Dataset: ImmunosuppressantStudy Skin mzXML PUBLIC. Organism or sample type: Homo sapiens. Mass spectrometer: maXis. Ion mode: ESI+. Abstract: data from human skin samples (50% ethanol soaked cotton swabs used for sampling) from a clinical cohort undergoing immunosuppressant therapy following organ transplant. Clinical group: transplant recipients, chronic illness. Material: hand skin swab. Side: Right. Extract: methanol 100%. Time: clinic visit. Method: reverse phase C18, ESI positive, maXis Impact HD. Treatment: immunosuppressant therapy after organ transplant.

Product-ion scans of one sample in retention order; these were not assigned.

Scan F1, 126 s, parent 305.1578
|| mass || relative abundance ||
|| 94.0420 || 75 ||
|| 95.0454 || 127 ||
|| 107.0492 || 77 ||
|| 122.0366 || 164 ||
|| 137.0600 || 1000 ||
|| 138.0624 || 140 ||
|| 181.0631 || 94 ||
|| 198.0674 || 75 ||
|| 241.0873 || 127 ||
|| 305.1549 || 180 ||

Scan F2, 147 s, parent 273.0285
|| mass || relative abundance ||
|| 80.0480 || 58 ||
|| 92.0484 || 500 ||
|| 93.0519 || 34 ||
|| 108.0437 || 1000 ||
|| 109.0469 || 105 ||
|| 110.0593 || 86 ||
|| 116.0271 || 55 ||
|| 156.0109 || 301 ||
|| 157.0170 || 53 ||
|| 158.0076 || 50 ||

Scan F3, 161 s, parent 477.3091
|| mass || relative abundance ||
|| 127.0419 || 480 ||
|| 133.0844 || 1000 ||
|| 177.1152 || 649 ||
|| 219.0598 || 649 ||
|| 249.1122 || 559 ||
|| 261.1138 || 844 ||
|| 277.1001 || 493 ||
|| 309.1908 || 636 ||
|| 369.2620 || 480 ||
|| 459.2802 || 571 ||

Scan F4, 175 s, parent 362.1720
|| mass || relative abundance ||
|| 121.0646 || 111 ||
|| 147.0788 || 98 ||
|| 153.0550 || 143 ||
|| 161.0599 || 116 ||
|| 167.0748 || 200 ||
|| 168.0732 || 107 ||
|| 181.0493 || 1000 ||
|| 195.0798 || 103 ||
|| 199.0626 || 123 ||
|| 209.0937 || 103 ||

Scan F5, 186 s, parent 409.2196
|| mass || relative abundance ||
|| 117.8802 || 108 ||
|| 135.0797 || 120 ||
|| 193.0408 || 103 ||
|| 198.1066 || 100 ||
|| 223.1340 || 125 ||
|| 391.1747 || 115 ||
|| 391.2113 || 240 ||
|| 392.2124 || 130 ||
|| 407.2014 || 245 ||
|| 409.2195 || 1000 ||

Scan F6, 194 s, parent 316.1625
|| mass || relative abundance ||
|| 95.0667 || 29 ||
|| 105.0690 || 144 ||
|| 107.0486 || 1000 ||
|| 108.0537 || 81 ||
|| 133.0648 || 334 ||
|| 134.0670 || 65 ||
|| 145.0595 || 31 ||
|| 159.0858 || 27 ||
|| 198.0701 || 25 ||
|| 199.0732 || 35 ||

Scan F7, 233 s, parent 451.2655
|| mass || relative abundance ||
|| 95.0823 || 150 ||
|| 174.1348 || 130 ||
|| 187.0970 || 130 ||
|| 189.1242 || 132 ||
|| 192.0764 || 132 ||
|| 335.1837 || 154 ||
|| 393.2211 || 120 ||
|| 430.2357 || 120 ||
|| 449.2481 || 480 ||
|| 451.2650 || 1000 ||

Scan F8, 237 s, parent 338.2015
|| mass || relative abundance ||
|| 98.9759 || 204 ||
|| 99.0096 || 179 ||
|| 135.0774 || 194 ||
|| 149.0946 || 199 ||
|| 165.0074 || 173 ||
|| 213.0080 || 230 ||
|| 249.1408 || 199 ||
|| 269.1077 || 194 ||
|| 319.1898 || 373 ||
|| 338.2006 || 1000 ||

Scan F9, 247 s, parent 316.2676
|| mass || relative abundance ||
|| 95.0851 || 32 ||
|| 137.1324 || 26 ||
|| 155.1425 || 144 ||
|| 156.1453 || 18 ||
|| 212.2008 || 1000 ||
|| 213.2050 || 129 ||
|| 214.2083 || 12 ||

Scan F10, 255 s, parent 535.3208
|| mass || relative abundance ||
|| 131.0506 || 114 ||
|| 211.0682 || 127 ||
|| 308.1764 || 167 ||
|| 393.1916 || 118 ||
|| 419.2383 || 250 ||
|| 477.2818 || 136 ||
|| 517.3118 || 156 ||
|| 533.2574 || 189 ||
|| 533.3030 || 373 ||
|| 535.3220 || 1000 ||

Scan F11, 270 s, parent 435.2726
|| mass || relative abundance ||
|| 99.0414 || 38 ||
|| 165.0894 || 40 ||
|| 173.0984 || 36 ||
|| 189.1292 || 43 ||
|| 227.1304 || 56 ||
|| 232.1309 || 36 ||
|| 260.1381 || 36 ||
|| 345.1899 || 42 ||
|| 433.2561 || 168 ||
|| 435.2704 || 1000 ||

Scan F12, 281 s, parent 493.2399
|| mass || relative abundance ||
|| 189.1174 || 132 ||
|| 227.1289 || 130 ||
|| 245.1351 || 125 ||
|| 249.1095 || 669 ||
|| 249.1445 || 121 ||
|| 267.1229 || 108 ||
|| 305.1349 || 384 ||
|| 491.2276 || 90 ||
|| 491.2589 || 116 ||
|| 493.2386 || 1000 ||

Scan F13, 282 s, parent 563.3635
|| mass || relative abundance ||
|| 167.0672 || 88 ||
|| 177.0523 || 187 ||
|| 213.1160 || 139 ||
|| 218.1549 || 86 ||
|| 267.1548 || 90 ||
|| 447.2650 || 102 ||
|| 505.3085 || 93 ||
|| 515.2623 || 97 ||
|| 561.3417 || 221 ||
|| 563.3676 || 1000 ||

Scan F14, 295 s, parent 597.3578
|| mass || relative abundance ||
|| 209.0758 || 147 ||
|| 227.1289 || 333 ||
|| 335.2210 || 131 ||
|| 369.2239 || 123 ||
|| 409.1880 || 192 ||
|| 423.1961 || 203 ||
|| 437.2120 || 120 ||
|| 579.3539 || 200 ||
|| 595.3469 || 315 ||
|| 597.3586 || 1000 ||

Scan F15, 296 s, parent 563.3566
|| mass || relative abundance ||
|| 123.0398 || 127 ||
|| 167.1040 || 109 ||
|| 317.1696 || 109 ||
|| 361.2357 || 113 ||
|| 383.2913 || 123 ||
|| 401.2233 || 123 ||
|| 447.2637 || 241 ||
|| 505.3080 || 132 ||
|| 561.3436 || 382 ||
|| 563.3558 || 1000 ||

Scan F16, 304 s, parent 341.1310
|| mass || relative abundance ||
|| 95.0854 || 93 ||
|| 109.1009 || 39 ||
|| 136.9201 || 78 ||
|| 172.9402 || 52 ||
|| 183.1732 || 103 ||
|| 184.1782 || 33 ||
|| 190.9532 || 75 ||
|| 208.9636 || 57 ||
|| 240.2318 || 1000 ||
|| 241.2350 || 144 ||

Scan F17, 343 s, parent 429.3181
|| mass || relative abundance ||
|| 145.1002 || 45 ||
|| 157.1001 || 61 ||
|| 261.1707 || 54 ||
|| 269.1806 || 41 ||
|| 305.1988 || 43 ||
|| 306.2029 || 52 ||
|| 331.2159 || 144 ||
|| 349.2304 || 61 ||
|| 411.1694 || 81 ||
|| 429.3172 || 1000 ||

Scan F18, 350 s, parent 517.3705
|| mass || relative abundance ||
|| 109.0917 || 69 ||
|| 110.0618 || 64 ||
|| 145.1037 || 56 ||
|| 147.1162 || 66 ||
|| 162.0710 || 53 ||
|| 184.0716 || 276 ||
|| 263.1981 || 151 ||
|| 296.2126 || 62 ||
|| 462.2779 || 58 ||
|| 517.3692 || 1000 ||

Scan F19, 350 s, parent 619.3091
|| mass || relative abundance ||
|| 125.0957 || 36 ||
|| 227.1297 || 37 ||
|| 393.9697 || 45 ||
|| 415.9703 || 41 ||
|| 455.9857 || 62 ||
|| 477.9892 || 72 ||
|| 499.3596 || 89 ||
|| 540.0045 || 185 ||
|| 558.0153 || 73 ||
|| 619.3081 || 1000 ||

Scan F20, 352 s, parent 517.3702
|| mass || relative abundance ||
|| 99.0433 || 75 ||
|| 125.0980 || 94 ||
|| 184.0727 || 272 ||
|| 185.0812 || 79 ||
|| 258.2811 || 171 ||
|| 259.2842 || 83 ||
|| 315.1547 || 79 ||
|| 358.2478 || 86 ||
|| 371.1688 || 90 ||
|| 517.3687 || 1000 ||

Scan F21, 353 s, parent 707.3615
|| mass || relative abundance ||
|| 133.0885 || 20 ||
|| 184.0762 || 30 ||
|| 227.1252 || 39 ||
|| 587.4105 || 45 ||
|| 605.4203 || 68 ||
|| 606.4270 || 78 ||
|| 607.4308 || 74 ||
|| 608.4328 || 49 ||
|| 705.4044 || 16 ||
|| 707.3613 || 1000 ||

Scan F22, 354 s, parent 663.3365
|| mass || relative abundance ||
|| 133.0863 || 15 ||
|| 267.1609 || 16 ||
|| 543.3900 || 46 ||
|| 544.3922 || 20 ||
|| 561.3972 || 34 ||
|| 562.4020 || 33 ||
|| 563.4056 || 54 ||
|| 564.4080 || 15 ||
|| 583.3849 || 14 ||
|| 663.3357 || 1000 ||

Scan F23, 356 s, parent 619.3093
|| mass || relative abundance ||
|| 89.0600 || 36 ||
|| 393.9702 || 50 ||
|| 413.9778 || 49 ||
|| 455.9907 || 40 ||
|| 475.9942 || 52 ||
|| 477.9889 || 75 ||
|| 499.3600 || 63 ||
|| 540.0058 || 164 ||
|| 558.0148 || 54 ||
|| 619.3088 || 1000 ||

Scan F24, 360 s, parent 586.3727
|| mass || relative abundance ||
|| 125.0952 || 30 ||
|| 171.1024 || 37 ||
|| 189.1117 || 31 ||
|| 209.1543 || 33 ||
|| 365.2151 || 31 ||
|| 399.2285 || 38 ||
|| 505.2841 || 69 ||
|| 582.3694 || 110 ||
|| 583.3713 || 1000 ||
|| 584.3732 || 409 ||

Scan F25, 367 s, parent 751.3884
|| mass || relative abundance ||
|| 89.0581 || 31 ||
|| 133.0855 || 44 ||
|| 277.2198 || 30 ||
|| 631.4406 || 21 ||
|| 649.4509 || 50 ||
|| 650.4520 || 95 ||
|| 651.4557 || 91 ||
|| 652.4628 || 25 ||
|| 748.4543 || 23 ||
|| 751.3871 || 1000 ||

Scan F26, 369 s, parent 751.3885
|| mass || relative abundance ||
|| 133.0878 || 24 ||
|| 631.4431 || 26 ||
|| 649.4507 || 56 ||
|| 650.4547 || 78 ||
|| 651.4551 || 71 ||
|| 652.4590 || 46 ||
|| 747.4493 || 108 ||
|| 748.4511 || 253 ||
|| 749.4549 || 160 ||
|| 751.3878 || 1000 ||

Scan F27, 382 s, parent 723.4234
|| mass || relative abundance ||
|| 89.0586 || 613 ||
|| 119.0513 || 387 ||
|| 133.0857 || 963 ||
|| 147.0460 || 401 ||
|| 177.1128 || 638 ||
|| 207.1033 || 456 ||
|| 221.1387 || 442 ||
|| 247.2082 || 369 ||
|| 251.1298 || 371 ||
|| 721.3765 || 1000 ||

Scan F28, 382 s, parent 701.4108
|| mass || relative abundance ||
|| 89.0595 || 438 ||
|| 119.0525 || 309 ||
|| 133.0852 || 1000 ||
|| 147.0458 || 227 ||
|| 159.0996 || 249 ||
|| 163.0785 || 229 ||
|| 177.1123 || 464 ||
|| 207.1055 || 441 ||
|| 221.1364 || 244 ||
|| 225.0402 || 309 ||

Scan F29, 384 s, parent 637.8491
|| mass || relative abundance ||
|| 89.0603 || 785 ||
|| 119.0516 || 831 ||
|| 133.0860 || 1000 ||
|| 145.0670 || 321 ||
|| 147.0470 || 683 ||
|| 163.0777 || 349 ||
|| 177.1115 || 646 ||
|| 207.1048 || 451 ||
|| 223.0625 || 385 ||
|| 225.0441 || 341 ||

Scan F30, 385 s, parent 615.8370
|| mass || relative abundance ||
|| 89.0598 || 1000 ||
|| 119.0531 || 490 ||
|| 133.0856 || 652 ||
|| 144.0775 || 526 ||
|| 147.0463 || 976 ||
|| 177.1108 || 620 ||
|| 189.0929 || 360 ||
|| 207.1022 || 615 ||
|| 225.0417 || 461 ||
|| 533.3923 || 502 ||

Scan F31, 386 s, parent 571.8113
|| mass || relative abundance ||
|| 89.0578 || 374 ||
|| 119.0514 || 441 ||
|| 133.0876 || 1000 ||
|| 147.0485 || 943 ||
|| 163.0762 || 477 ||
|| 177.1130 || 492 ||
|| 189.0908 || 426 ||
|| 207.1049 || 446 ||
|| 225.0443 || 549 ||
|| 251.1256 || 420 ||

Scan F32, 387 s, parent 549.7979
|| mass || relative abundance ||
|| 119.0511 || 811 ||
|| 133.0845 || 979 ||
|| 147.0472 || 1000 ||
|| 189.0872 || 399 ||
|| 195.0520 || 644 ||
|| 207.1026 || 413 ||
|| 223.0619 || 594 ||
|| 225.0441 || 1000 ||
|| 369.3046 || 531 ||
|| 547.3644 || 629 ||

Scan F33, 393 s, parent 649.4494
|| mass || relative abundance ||
|| 133.0876 || 19 ||
|| 217.1200 || 18 ||
|| 347.2490 || 27 ||
|| 441.3268 || 21 ||
|| 527.3931 || 39 ||
|| 528.3895 || 42 ||
|| 646.3923 || 18 ||
|| 647.3404 || 1000 ||
|| 647.6388 || 20 ||
|| 649.4485 || 360 ||

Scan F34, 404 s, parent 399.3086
|| mass || relative abundance ||
|| 107.0839 || 34 ||
|| 133.1035 || 24 ||
|| 283.2599 || 38 ||
|| 296.2313 || 24 ||
|| 296.2948 || 225 ||
|| 297.2965 || 91 ||
|| 309.2771 || 98 ||
|| 310.2817 || 33 ||
|| 310.3208 || 25 ||
|| 399.3077 || 1000 ||

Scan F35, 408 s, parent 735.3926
|| mass || relative abundance ||
|| 184.0684 || 16 ||
|| 227.1251 || 19 ||
|| 339.2863 || 18 ||
|| 615.4439 || 19 ||
|| 633.4597 || 53 ||
|| 634.4564 || 49 ||
|| 635.4649 || 38 ||
|| 732.4589 || 25 ||
|| 733.4540 || 19 ||
|| 735.3933 || 1000 ||

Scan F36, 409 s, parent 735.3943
|| mass || relative abundance ||
|| 227.1266 || 17 ||
|| 255.2294 || 15 ||
|| 256.2342 || 14 ||
|| 459.2761 || 14 ||
|| 615.4375 || 19 ||
|| 633.4557 || 20 ||
|| 634.4533 || 23 ||
|| 635.4604 || 36 ||
|| 733.4625 || 21 ||
|| 735.3918 || 1000 ||

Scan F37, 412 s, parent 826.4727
|| mass || relative abundance ||
|| 89.0587 || 416 ||
|| 119.0522 || 261 ||
|| 133.0859 || 1000 ||
|| 147.0471 || 369 ||
|| 163.0784 || 232 ||
|| 177.1124 || 566 ||
|| 189.0949 || 260 ||
|| 207.1048 || 386 ||
|| 823.4465 || 401 ||
|| 824.4479 || 333 ||

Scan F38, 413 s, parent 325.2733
|| mass || relative abundance ||
|| 91.0518 || 19 ||
|| 93.0695 || 33 ||
|| 135.1167 || 18 ||
|| 161.0156 || 17 ||
|| 184.2053 || 104 ||
|| 186.2215 || 1000 ||
|| 187.2252 || 71 ||
|| 251.1117 || 17 ||
|| 308.2955 || 20 ||
|| 309.2714 || 16 ||

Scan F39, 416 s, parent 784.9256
|| mass || relative abundance ||
|| 89.0584 || 402 ||
|| 119.0539 || 249 ||
|| 133.0858 || 1000 ||
|| 147.0460 || 310 ||
|| 163.0774 || 399 ||
|| 177.1118 || 404 ||
|| 207.1046 || 239 ||
|| 283.1752 || 254 ||
|| 300.0620 || 225 ||
|| 691.4926 || 194 ||

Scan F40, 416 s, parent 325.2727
|| mass || relative abundance ||
|| 77.8732 || 22 ||
|| 163.1300 || 23 ||
|| 165.0892 || 22 ||
|| 184.2075 || 71 ||
|| 186.0279 || 24 ||
|| 186.2208 || 1000 ||
|| 187.2257 || 110 ||
|| 191.1776 || 23 ||
|| 303.1834 || 24 ||
|| 323.3168 || 25 ||

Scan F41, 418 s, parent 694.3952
|| mass || relative abundance ||
|| 89.0591 || 513 ||
|| 119.0521 || 586 ||
|| 133.0861 || 1000 ||
|| 145.0673 || 237 ||
|| 147.0466 || 474 ||
|| 163.0789 || 316 ||
|| 177.1121 || 402 ||
|| 207.1056 || 430 ||
|| 251.1317 || 261 ||
|| 299.0611 || 482 ||

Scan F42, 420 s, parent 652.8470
|| mass || relative abundance ||
|| 89.0591 || 547 ||
|| 119.0518 || 777 ||
|| 133.0855 || 1000 ||
|| 147.0466 || 571 ||
|| 163.0784 || 355 ||
|| 167.0542 || 265 ||
|| 177.1128 || 410 ||
|| 207.1041 || 557 ||
|| 251.1312 || 237 ||
|| 299.0621 || 556 ||

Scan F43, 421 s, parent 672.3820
|| mass || relative abundance ||
|| 89.0587 || 380 ||
|| 119.0519 || 828 ||
|| 133.0860 || 1000 ||
|| 147.0471 || 717 ||
|| 149.0433 || 356 ||
|| 163.0785 || 412 ||
|| 177.1122 || 431 ||
|| 207.1048 || 322 ||
|| 251.1303 || 341 ||
|| 299.0629 || 765 ||

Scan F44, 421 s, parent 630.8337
|| mass || relative abundance ||
|| 89.0591 || 406 ||
|| 119.0521 || 751 ||
|| 133.0858 || 1000 ||
|| 147.0474 || 450 ||
|| 163.0794 || 445 ||
|| 177.1122 || 389 ||
|| 207.1053 || 438 ||
|| 251.1314 || 326 ||
|| 299.0616 || 676 ||
|| 300.0615 || 281 ||

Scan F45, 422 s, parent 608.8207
|| mass || relative abundance ||
|| 89.0594 || 628 ||
|| 119.0520 || 724 ||
|| 133.0859 || 1000 ||
|| 145.0682 || 424 ||
|| 147.0472 || 962 ||
|| 163.0782 || 515 ||
|| 167.0554 || 379 ||
|| 177.1117 || 594 ||
|| 207.1049 || 711 ||
|| 299.0613 || 954 ||

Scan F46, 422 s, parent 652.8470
|| mass || relative abundance ||
|| 89.0595 || 505 ||
|| 119.0523 || 600 ||
|| 133.0854 || 1000 ||
|| 148.0447 || 480 ||
|| 163.0787 || 460 ||
|| 167.0556 || 505 ||
|| 177.1105 || 890 ||
|| 207.1083 || 445 ||
|| 299.0594 || 620 ||
|| 573.4343 || 965 ||

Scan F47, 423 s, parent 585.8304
|| mass || relative abundance ||
|| 89.0595 || 313 ||
|| 119.0515 || 1000 ||
|| 133.0848 || 716 ||
|| 145.0679 || 245 ||
|| 147.0469 || 640 ||
|| 163.0779 || 558 ||
|| 167.0558 || 389 ||
|| 177.1121 || 372 ||
|| 207.1031 || 367 ||
|| 299.0606 || 643 ||

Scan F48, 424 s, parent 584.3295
|| mass || relative abundance ||
|| 89.0583 || 723 ||
|| 119.0517 || 1000 ||
|| 133.0851 || 911 ||
|| 147.0457 || 489 ||
|| 163.0773 || 663 ||
|| 167.0549 || 436 ||
|| 177.1132 || 347 ||
|| 195.0497 || 282 ||
|| 207.1044 || 523 ||
|| 299.0623 || 398 ||

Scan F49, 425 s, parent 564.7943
|| mass || relative abundance ||
|| 89.0579 || 383 ||
|| 119.0519 || 825 ||
|| 133.0848 || 491 ||
|| 145.0690 || 386 ||
|| 147.0469 || 637 ||
|| 149.0466 || 360 ||
|| 167.0556 || 518 ||
|| 177.1080 || 319 ||
|| 207.1045 || 529 ||
|| 299.0603 || 1000 ||

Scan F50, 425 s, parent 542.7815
|| mass || relative abundance ||
|| 89.0603 || 452 ||
|| 119.0523 || 745 ||
|| 133.0862 || 946 ||
|| 147.0471 || 1000 ||
|| 163.0779 || 320 ||
|| 167.0568 || 388 ||
|| 207.1046 || 548 ||
|| 208.1086 || 377 ||
|| 299.0610 || 677 ||
|| 300.0660 || 384 ||

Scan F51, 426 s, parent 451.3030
|| mass || relative abundance ||
|| 96.0791 || 39 ||
|| 133.1012 || 38 ||
|| 145.0668 || 45 ||
|| 149.1097 || 38 ||
|| 221.1913 || 37 ||
|| 223.0939 || 38 ||
|| 244.2110 || 41 ||
|| 261.0928 || 41 ||
|| 350.3396 || 62 ||
|| 451.3026 || 1000 ||

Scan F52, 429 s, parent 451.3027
|| mass || relative abundance ||
|| 111.0837 || 51 ||
|| 119.0854 || 47 ||
|| 135.0611 || 52 ||
|| 138.0515 || 52 ||
|| 140.0687 || 46 ||
|| 187.1486 || 50 ||
|| 324.1122 || 47 ||
|| 353.3233 || 47 ||
|| 449.2974 || 57 ||
|| 451.3025 || 1000 ||

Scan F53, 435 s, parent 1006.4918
|| mass || relative abundance ||
|| 89.0591 || 344 ||
|| 133.0850 || 1000 ||
|| 145.0696 || 335 ||
|| 147.0479 || 433 ||
|| 163.0786 || 630 ||
|| 177.1120 || 574 ||
|| 207.1048 || 796 ||
|| 251.1312 || 368 ||
|| 601.3591 || 365 ||
|| 1006.4922 || 518 ||

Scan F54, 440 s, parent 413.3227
|| mass || relative abundance ||
|| 93.0695 || 131 ||
|| 144.0945 || 84 ||
|| 178.0616 || 75 ||
|| 213.1649 || 124 ||
|| 321.2610 || 72 ||
|| 324.3237 || 75 ||
|| 327.0790 || 115 ||
|| 345.1805 || 70 ||
|| 411.3675 || 72 ||
|| 413.3242 || 1000 ||

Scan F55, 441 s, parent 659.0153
|| mass || relative abundance ||
|| 89.0579 || 504 ||
|| 102.0667 || 164 ||
|| 119.0519 || 336 ||
|| 133.0850 || 1000 ||
|| 177.1115 || 728 ||
|| 195.1231 || 172 ||
|| 221.1378 || 287 ||
|| 283.1755 || 377 ||
|| 355.0681 || 206 ||
|| 463.2562 || 202 ||

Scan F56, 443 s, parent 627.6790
|| mass || relative abundance ||
|| 89.0582 || 520 ||
|| 119.0523 || 190 ||
|| 133.0856 || 1000 ||
|| 134.0883 || 161 ||
|| 144.0778 || 274 ||
|| 177.1122 || 580 ||
|| 199.0932 || 166 ||
|| 221.1385 || 293 ||
|| 283.1754 || 209 ||
|| 355.0705 || 160 ||

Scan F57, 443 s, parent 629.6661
|| mass || relative abundance ||
|| 87.0454 || 182 ||
|| 89.0591 || 564 ||
|| 133.0852 || 763 ||
|| 166.0904 || 226 ||
|| 167.0545 || 278 ||
|| 177.1113 || 1000 ||
|| 221.1389 || 254 ||
|| 283.1752 || 371 ||
|| 355.0700 || 299 ||
|| 627.4164 || 187 ||

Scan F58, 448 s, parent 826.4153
|| mass || relative abundance ||
|| 89.0583 || 34 ||
|| 119.0535 || 42 ||
|| 133.0860 || 63 ||
|| 147.0469 || 29 ||
|| 163.0793 || 35 ||
|| 177.1119 || 63 ||
|| 207.1051 || 47 ||
|| 824.4129 || 897 ||
|| 824.9136 || 1000 ||
|| 826.4158 || 213 ||

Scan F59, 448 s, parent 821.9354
|| mass || relative abundance ||
|| 89.0594 || 466 ||
|| 119.0522 || 358 ||
|| 133.0856 || 1000 ||
|| 147.0474 || 373 ||
|| 159.1011 || 221 ||
|| 163.0782 || 302 ||
|| 177.1127 || 490 ||
|| 207.1048 || 482 ||
|| 251.1312 || 319 ||
|| 355.0701 || 287 ||

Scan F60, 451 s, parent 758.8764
|| mass || relative abundance ||
|| 89.0585 || 52 ||
|| 119.0518 || 42 ||
|| 133.0851 || 143 ||
|| 144.0764 || 45 ||
|| 147.0467 || 49 ||
|| 167.0550 || 33 ||
|| 177.1118 || 70 ||
|| 188.1018 || 34 ||
|| 207.1045 || 56 ||
|| 758.8732 || 1000 ||
